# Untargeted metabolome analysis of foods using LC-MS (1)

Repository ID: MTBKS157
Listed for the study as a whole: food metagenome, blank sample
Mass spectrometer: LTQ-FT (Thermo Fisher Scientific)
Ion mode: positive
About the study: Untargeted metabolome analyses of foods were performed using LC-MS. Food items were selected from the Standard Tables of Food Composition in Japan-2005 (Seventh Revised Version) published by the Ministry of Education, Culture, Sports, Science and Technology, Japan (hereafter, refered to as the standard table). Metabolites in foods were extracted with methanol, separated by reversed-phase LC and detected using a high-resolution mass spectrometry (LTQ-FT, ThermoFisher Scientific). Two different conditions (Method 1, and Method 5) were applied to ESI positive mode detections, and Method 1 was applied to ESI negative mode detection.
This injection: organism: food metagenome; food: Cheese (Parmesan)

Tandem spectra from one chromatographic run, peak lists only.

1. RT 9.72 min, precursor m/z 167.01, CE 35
<peaks>
- 143.187 | 100.0
- 120.161 | 19.6
- 150.027 | 15.0
- 138.836 | 7.4
</peaks>

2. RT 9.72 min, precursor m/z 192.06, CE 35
<peaks>
- 157.883 | 100.0
- 173.993 | 57.7
- 150.056 | 20.3
- 119.905 | 19.5
- 145.941 | 17.6
</peaks>

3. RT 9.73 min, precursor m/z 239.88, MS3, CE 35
<peaks>
- 198.974 | 100.0
- 216.782 | 11.7
</peaks>

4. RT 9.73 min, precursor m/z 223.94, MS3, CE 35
<peaks>
- 182.900 | 100.0
- 200.799 | 24.3
</peaks>

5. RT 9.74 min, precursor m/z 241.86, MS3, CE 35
<peaks>
- 223.845 | 100.0
</peaks>

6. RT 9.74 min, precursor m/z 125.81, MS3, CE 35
<peaks>
- 84.775 | 100.0
</peaks>

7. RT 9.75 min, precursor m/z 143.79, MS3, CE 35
<peaks>
- 125.565 | 100.0
</peaks>

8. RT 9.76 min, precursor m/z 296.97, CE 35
<peaks>
- 182.945 | 100.0
- 255.828 | 97.9
- 251.175 | 52.6
- 274.698 | 48.9
- 279.178 | 39.6
- 283.263 | 38.0
- 253.215 | 14.5
- 241.957 | 11.7
- 218.945 | 10.5
- 288.858 | 7.5
- 268.953 | 6.6
- 252.208 | 6.1
- 294.125 | 5.8
- 183.973 | 5.3
- 267.045 | 5.2
- 275.726 | 4.9
- 258.136 | 4.3
- 238.954 | 3.9
- 195.128 | 3.4
- 235.058 | 3.3
- 268.170 | 3.1
- 238.239 | 3.1
</peaks>

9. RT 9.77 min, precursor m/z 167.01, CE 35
<peaks>
- 125.830 | 100.0
</peaks>

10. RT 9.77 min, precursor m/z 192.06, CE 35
<peaks>
- 147.725 | 100.0
- 164.114 | 80.0
- 151.011 | 60.8
- 166.805 | 60.4
- 183.300 | 43.2
- 145.773 | 25.9
- 176.438 | 21.0
</peaks>

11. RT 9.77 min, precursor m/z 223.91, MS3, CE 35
<peaks>
- 182.909 | 100.0
- 200.883 | 22.7
</peaks>

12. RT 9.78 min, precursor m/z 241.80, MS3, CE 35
<peaks>
- 223.997 | 100.0
</peaks>
